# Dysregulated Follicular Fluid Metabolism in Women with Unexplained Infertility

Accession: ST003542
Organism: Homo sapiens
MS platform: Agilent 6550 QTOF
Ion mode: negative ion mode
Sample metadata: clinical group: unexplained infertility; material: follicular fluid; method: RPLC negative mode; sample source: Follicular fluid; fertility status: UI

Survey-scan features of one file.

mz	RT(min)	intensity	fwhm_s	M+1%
154.9922	8.44	1.6e3	164	-
442.2629	8.44	1.6e3	42	-
262.9965	8.44	1.5e3	51	-
244.9894	8.44	1.5e3	55	-
713.0192	8.44	1.2e3	44	-
270.9992	8.44	1.2e3	33	-
407.2803	8.49	3.9e3	58	-
784.4789	8.49	3.6e3	20	-
616.2562	8.49	3.6e3	19	-
670.2164	8.49	3.2e3	19	-
481.0030	8.49	3.2e3	102	-
636.2588	8.49	3.2e3	19	-
436.9983	8.49	3.0e3	178	-
615.0155	8.49	3.0e3	170	-
589.0078	8.49	2.8e3	134	-
664.2002	8.49	2.7e3	20	-
641.0234	8.49	2.6e3	87	-
639.0177	8.49	2.6e3	81	-
617.0126	8.49	2.5e3	157	-
635.0148	8.49	2.5e3	170	-
241.2166	8.49	2.4e3	23	-
666.1985	8.49	2.4e3	20	-
648.2175	8.49	1.9e3	14	-
202.9939	8.49	1.7e3	161	-
300.9963	8.49	1.7e3	127	-
112.9850	8.49	1.6e3	122	-
638.3308	8.49	1.6e3	15	-
705.0286	8.49	1.6e3	86	-
190.9935	8.49	1.3e3	158	-
622.2892	8.56	2.6e3	27	-
557.0067	8.56	2.4e3	118	-
638.2556	8.56	2.1e3	14	-
569.2729	8.56	2.0e3	27	-
232.9866	8.56	1.8e3	78	-
646.2167	8.56	1.7e3	16	-
960.6029	8.56	1.5e3	14	-
605.0122	8.60	3.5e3	125	-
544.2993	8.60	2.8e3	21	-
647.0198	8.60	2.7e3	117	-
510.2426	8.60	2.6e3	20	-
671.0220	8.60	2.0e3	82	-
330.9902	8.60	1.9e3	22	-
351.1632	8.60	1.8e3	26	-
307.2032	8.60	1.8e3	29	-
252.9912	8.60	1.8e3	133	-
792.4853	8.68	3.7e3	26	43
383.2856	8.68	3.5e3	19	-
612.3308	8.68	2.7e3	26	-
693.0260	8.68	2.2e3	74	-
457.3153	8.68	2.1e3	26	-
760.4791	8.68	1.9e3	30	-
275.1683	8.68	1.6e3	26	-
339.2532	8.75	4.2e3	30	-
342.2649	8.75	4.1e3	26	-
864.5039	8.75	3.9e3	54	-
357.2189	8.75	3.4e3	30	-
553.3119	8.75	3.0e3	27	-
830.5021	8.75	2.4e3	30	59
679.0202	8.75	2.3e3	126	-
333.2191	8.75	2.2e3	26	-
497.3466	8.75	2.2e3	47	-
493.2636	8.75	2.2e3	34	-
336.2517	8.75	1.8e3	15	-
492.3088	8.80	3.8e3	38	-
643.0180	8.80	2.8e3	143	-
510.2531	8.80	2.5e3	38	-
225.2221	8.80	2.2e3	19	-
503.2948	8.88	2.7e3	22	-
863.4949	8.88	2.4e3	46	-
527.2994	8.88	2.3e3	19	-
319.2629	8.88	2.1e3	27	-
766.5612	8.88	2.1e3	19	-
351.2537	8.88	2.0e3	29	-
471.2299	8.88	1.9e3	36	-
495.2784	8.93	3.7e3	34	-
312.2538	8.93	3.1e3	22	-
477.3224	8.93	2.7e3	42	-
433.2948	8.93	2.2e3	28	-
368.2811	8.93	1.9e3	22	-
999.6399	8.99	3.1e3	39	-
353.2697	8.99	2.0e3	24	-
413.3057	8.99	1.8e3	15	-
438.2982	9.08	4.0e3	28	-
386.2377	9.08	3.7e3	28	-
338.2699	9.08	3.5e3	23	-
931.6164	9.08	3.4e3	28	60
224.0686	9.08	2.1e3	35	-
435.2531	9.08	1.9e3	26	-
600.2884	9.08	1.5e3	36	-
816.5527	9.08	1.4e3	19	-
389.2684	9.13	3.8e3	39	-
643.2872	9.13	2.8e3	30	-
377.2687	9.13	2.8e3	26	-
512.2707	9.13	2.7e3	63	-
285.2429	9.13	2.3e3	24	-
614.3456	9.13	2.1e3	19	-
865.5088	9.13	1.9e3	42	-
455.2485	9.13	1.8e3	19	-
341.2704	9.13	1.8e3	19	-
749.0325	9.13	1.3e3	26	-
832.5175	9.19	2.7e3	26	-
957.6339	9.19	2.4e3	20	-
551.0062	9.19	2.0e3	78	-
314.9948	9.19	1.5e3	40	-
397.1406	9.19	1.5e3	26	-
592.2583	9.26	3.1e3	57	-
362.2402	9.26	2.3e3	23	-
592.2992	9.26	2.2e3	43	-
450.2990	9.26	2.2e3	22	-
348.9997	9.26	2.0e3	24	-
379.2853	9.26	1.9e3	15	-
959.6516	9.26	1.6e3	16	-
551.3948	9.32	4.0e3	54	-
455.3395	9.32	3.9e3	49	-
335.2350	9.32	3.7e3	26	-
453.3571	9.32	2.8e3	30	-
645.3034	9.32	2.4e3	35	-
640.2022	9.32	2.4e3	57	-
642.2004	9.32	2.3e3	50	-
723.0265	9.32	2.2e3	86	-
646.2193	9.32	2.0e3	16	-
363.2482	9.32	1.9e3	22	-
363.2096	9.32	1.6e3	16	-
834.5332	9.39	3.4e3	37	-
269.2484	9.39	3.4e3	27	-
530.9954	9.39	3.2e3	41	-
411.3113	9.39	3.0e3	35	-
655.0166	9.39	2.8e3	178	-
305.2475	9.39	2.7e3	43	-
388.2539	9.39	2.7e3	31	-
423.3117	9.39	2.6e3	47	-
693.0146	9.39	2.4e3	102	-
525.3782	9.39	2.4e3	44	-
549.3779	9.39	2.2e3	40	-
715.0226	9.39	2.2e3	141	-
438.9890	9.39	2.1e3	23	-
461.0039	9.39	2.1e3	26	-
405.0040	9.39	2.0e3	39	-
452.9995	9.39	1.9e3	39	-
252.9941	9.39	1.9e3	28	-
413.3135	9.39	1.9e3	15	-
441.3550	9.45	4.2e3	23	-
592.3613	9.45	3.9e3	35	-
425.3282	9.45	3.4e3	35	-
412.3036	9.45	3.4e3	23	-
520.3368	9.45	3.0e3	23	50
361.2485	9.45	3.0e3	16	-
354.3010	9.45	2.5e3	19	-
667.0153	9.45	2.3e3	84	-
348.9938	9.45	2.1e3	25	-
268.9958	9.45	1.9e3	19	-
272.9958	9.45	1.8e3	178	-
381.2323	9.51	2.8e3	36	-
392.9969	9.51	2.1e3	129	-
178.9931	9.51	2.0e3	133	-
707.0241	9.51	1.9e3	109	-
365.2245	9.51	1.9e3	16	-
747.0254	9.51	1.8e3	72	-
447.2538	9.58	2.4e3	23	-
735.0219	9.58	1.9e3	31	-
890.5223	9.65	3.7e3	39	56
409.2390	9.65	3.7e3	48	-
395.3161	9.65	2.6e3	25	-
425.2599	9.65	2.1e3	16	-
445.0036	9.65	2.1e3	55	-
571.3615	9.71	3.4e3	18	-
892.5361	9.71	3.3e3	25	-
695.0189	9.71	2.5e3	176	-
407.3163	9.71	2.4e3	21	-
623.3159	9.71	2.1e3	44	-
628.3187	9.71	2.1e3	17	-
670.2317	9.81	4.1e3	32	-
668.2344	9.81	4.1e3	24	-
416.9987	9.81	2.8e3	132	-
435.2512	9.81	2.8e3	32	-
230.9881	9.81	2.4e3	69	-
649.0119	9.81	2.1e3	117	-
676.2496	9.86	4.1e3	36	-
487.3409	9.86	3.6e3	51	-
409.3319	9.86	3.2e3	16	-
757.0203	9.86	2.6e3	67	-
839.0186	9.86	2.6e3	37	-
373.0010	9.86	2.5e3	63	-
153.8684	9.86	2.5e3	43	-
678.2555	9.86	2.5e3	28	-
737.0184	9.86	2.5e3	97	-
433.0024	9.86	2.4e3	104	-
813.0222	9.86	2.4e3	40	-
705.0115	9.86	2.3e3	73	-
843.0223	9.86	2.3e3	48	-
388.9988	9.86	2.3e3	125	-
819.0244	9.86	2.3e3	19	-
727.0214	9.86	2.2e3	130	-
795.0196	9.86	2.2e3	75	-
346.9978	9.86	2.2e3	87	-
282.9819	9.86	2.2e3	44	-
729.0211	9.86	2.2e3	127	-
749.0199	9.86	2.1e3	43	-
501.0027	9.86	1.9e3	114	-
395.2562	9.92	3.8e3	14	-
555.4247	9.92	3.7e3	27	-
968.6966	9.92	3.6e3	14	-
503.3483	9.92	3.4e3	14	-
353.2128	9.92	3.3e3	32	-
815.0243	9.92	3.1e3	66	-
438.9849	9.92	3.0e3	37	-
673.0190	9.92	2.8e3	180	-
322.9968	9.92	2.8e3	70	-
631.0131	9.92	2.6e3	150	-
395.0001	9.92	2.6e3	80	-
554.3792	9.92	2.6e3	18	-
787.0169	9.92	2.5e3	31	-
831.0220	9.92	2.5e3	37	-
743.0212	9.92	2.5e3	86	-
857.0225	9.92	2.5e3	46	-
759.0190	9.92	2.5e3	79	-
360.9981	9.92	2.4e3	52	-
871.0280	9.92	2.4e3	37	-
644.9971	9.92	2.4e3	18	-
805.0181	9.92	2.4e3	43	-
817.0237	9.92	2.4e3	50	-
302.9912	9.92	2.4e3	55	-
739.0168	9.92	2.4e3	79	-
683.0194	9.92	2.4e3	142	-
711.0211	9.92	2.4e3	164	-
425.0010	9.92	2.4e3	80	-
765.0209	9.92	2.3e3	52	-
705.0180	9.92	2.3e3	86	-
717.0224	9.92	2.3e3	147	-
785.0243	9.92	2.3e3	44	-
779.0209	9.92	2.2e3	106	-
733.0219	9.92	2.2e3	116	-
763.0219	9.92	2.2e3	75	-
847.0224	9.92	2.2e3	58	-
308.9969	9.92	2.1e3	102	-
459.0039	9.92	2.1e3	24	-
789.0200	9.92	2.1e3	66	-
248.9919	9.92	2.1e3	66	-
402.9992	9.92	2.1e3	62	-
767.0198	9.92	2.1e3	58	-
731.0202	9.92	2.1e3	105	-
246.9981	9.92	2.1e3	129	-
531.3676	9.97	4.0e3	36	-
427.3233	9.97	4.0e3	18	-
555.3775	9.97	3.1e3	20	-
380.9951	9.97	3.0e3	137	-
358.9966	9.97	2.9e3	90	-
580.9931	9.97	2.9e3	15	-
783.0238	9.97	2.8e3	72	-
290.9878	9.97	2.7e3	124	-
390.9970	9.97	2.7e3	86	-
430.9990	9.97	2.7e3	103	-
833.0208	9.97	2.7e3	40	-
240.9907	9.97	2.6e3	149	-
314.9901	9.97	2.6e3	56	-
835.0209	9.97	2.5e3	31	-
687.0172	9.97	2.5e3	147	-
755.0154	9.97	2.5e3	62	-
366.9961	9.97	2.5e3	74	-
821.0226	9.97	2.5e3	46	-
781.0217	9.97	2.5e3	77	-
875.0287	9.97	2.4e3	22	-
803.0249	9.97	2.4e3	47	-
318.9953	9.97	2.4e3	68	-
336.9951	9.97	2.4e3	152	-
853.0222	9.97	2.4e3	46	-
681.0171	9.97	2.4e3	146	-
292.9870	9.97	2.4e3	148	-
284.9962	9.97	2.4e3	89	-
442.9978	9.97	2.4e3	75	-
324.9961	9.97	2.4e3	114	-
252.9924	9.97	2.3e3	35	-
383.0007	9.97	2.3e3	49	-
348.9987	9.97	2.3e3	66	-
865.0237	9.97	2.3e3	37	-
769.0142	9.97	2.3e3	37	-
837.0248	9.97	2.3e3	24	-
455.0034	9.97	2.3e3	71	-
469.0047	9.97	2.3e3	67	-
859.0272	9.97	2.3e3	48	-
463.0048	9.97	2.3e3	90	-
376.9948	9.97	2.2e3	37	-
855.0235	9.97	2.2e3	37	-
811.0257	9.97	2.2e3	43	-
903.0272	9.97	2.2e3	24	-
384.9968	9.97	2.2e3	89	-
807.0210	9.97	2.2e3	64	-
346.9936	9.97	2.2e3	55	-
410.9952	9.97	2.2e3	79	-
829.0240	9.97	2.2e3	62	-
352.9923	9.97	2.2e3	65	-
721.0204	9.97	2.2e3	160	-
745.0215	9.97	2.2e3	82	-
895.0251	9.97	2.1e3	49	-
699.0179	9.97	2.1e3	148	-
427.0023	9.97	2.1e3	51	-
306.9971	9.97	2.1e3	80	-
296.9958	9.97	2.1e3	237	-
286.9939	9.97	2.0e3	219	-
320.9949	9.97	2.0e3	44	-
300.9956	9.97	2.0e3	54	-
477.0080	9.97	2.0e3	74	-
881.0213	9.97	2.0e3	41	-
326.9952	9.97	1.9e3	55	-
417.2387	10.05	4.1e3	19	-
483.3149	10.05	3.4e3	24	-
304.9914	10.05	3.4e3	79	-
583.2568	10.05	3.2e3	27	-
481.3884	10.05	3.2e3	20	-
254.9888	10.05	3.1e3	84	-
883.0256	10.05	2.7e3	31	-
869.0166	10.05	2.6e3	39	-
889.0222	10.05	2.6e3	34	-
356.9958	10.05	2.5e3	146	-
340.9964	10.05	2.5e3	56	-
316.9851	10.05	2.5e3	56	-
797.0228	10.05	2.4e3	62	-
481.0008	10.05	2.4e3	74	-
527.3493	10.05	2.4e3	15	-
885.0281	10.05	2.4e3	27	-
867.0263	10.05	2.3e3	54	-
877.0259	10.05	2.3e3	27	-
891.0260	10.05	2.3e3	42	-
753.0170	10.05	2.2e3	50	-
911.0304	10.05	2.2e3	39	-
879.0266	10.05	2.2e3	24	-
873.0286	10.05	2.2e3	27	-
887.0259	10.05	2.2e3	19	-
861.0256	10.05	2.1e3	37	-
453.0007	10.05	2.1e3	46	-
414.9965	10.05	2.1e3	79	-
923.0335	10.05	2.0e3	15	-
317.0019	10.05	2.0e3	42	-
581.4395	10.11	3.1e3	20	-
639.0098	10.11	2.5e3	98	-
901.0251	10.11	2.3e3	46	-
845.0219	10.11	2.2e3	37	-
897.0240	10.11	2.1e3	46	-
913.0299	10.11	2.1e3	35	-
919.0272	10.11	2.0e3	41	-
929.0315	10.11	2.0e3	20	-
953.0317	10.11	1.9e3	33	-
447.0009	10.11	1.9e3	78	-
385.3107	10.17	4.1e3	22	-
653.4405	10.17	3.8e3	28	-
679.4578	10.17	3.7e3	18	-
499.3778	10.17	3.6e3	34	-
557.3933	10.17	2.9e3	18	-
622.4064	10.17	2.6e3	16	-
915.0269	10.17	2.4e3	45	-
947.0278	10.17	2.2e3	22	-
967.0270	10.17	1.9e3	18	-
598.3958	10.25	3.8e3	24	-
156.8948	10.42	1.8e3	46	-
485.2830	10.51	3.7e3	27	-
505.4227	10.51	3.0e3	27	-
894.5684	10.51	1.6e3	22	-
681.4706	10.60	4.0e3	39	-
525.4497	10.60	2.1e3	36	-
201.8009	10.60	1.8e3	22	-
575.0041	10.60	1.6e3	51	-
383.3522	10.68	3.2e3	19	-
667.0450	10.68	2.8e3	64	-
372.9955	10.68	1.7e3	31	-
553.0044	10.68	1.7e3	38	-
444.9994	10.68	1.7e3	21	-
617.0053	10.68	1.6e3	34	-
484.9984	10.68	1.6e3	30	-
731.0041	10.68	1.5e3	36	-
749.0168	10.68	1.5e3	27	-
521.0007	10.68	1.4e3	34	-
813.0151	10.68	1.4e3	50	-
346.9926	10.68	1.3e3	47	-
465.0015	10.68	1.3e3	27	-
747.0181	10.68	1.2e3	52	-
695.4870	10.77	2.8e3	34	-
599.0038	10.77	2.3e3	66	-
488.9667	10.77	2.0e3	19	-
832.5201	10.77	1.8e3	22	-
368.9944	10.77	1.6e3	43	-
681.0018	10.77	1.5e3	53	-
551.0023	10.77	1.5e3	42	-
470.9976	10.77	1.5e3	43	-
565.0087	10.77	1.4e3	25	-
332.9977	10.77	1.4e3	42	-
803.0226	10.77	1.3e3	27	-
877.0182	10.77	1.3e3	46	-
497.0019	10.77	1.3e3	42	-
477.0030	10.77	1.3e3	43	-
588.9584	10.83	2.1e3	38	-
676.5075	10.83	1.8e3	23	-
480.9950	10.83	1.6e3	33	-
507.3473	10.89	2.5e3	15	-
493.3360	10.96	3.5e3	19	-
697.4920	11.02	4.1e3	32	-
836.6350	11.02	3.6e3	24	-
760.5212	11.02	2.8e3	19	-
638.9560	11.02	2.3e3	52	-
874.4912	11.02	2.3e3	24	-
876.5006	11.02	2.2e3	36	52
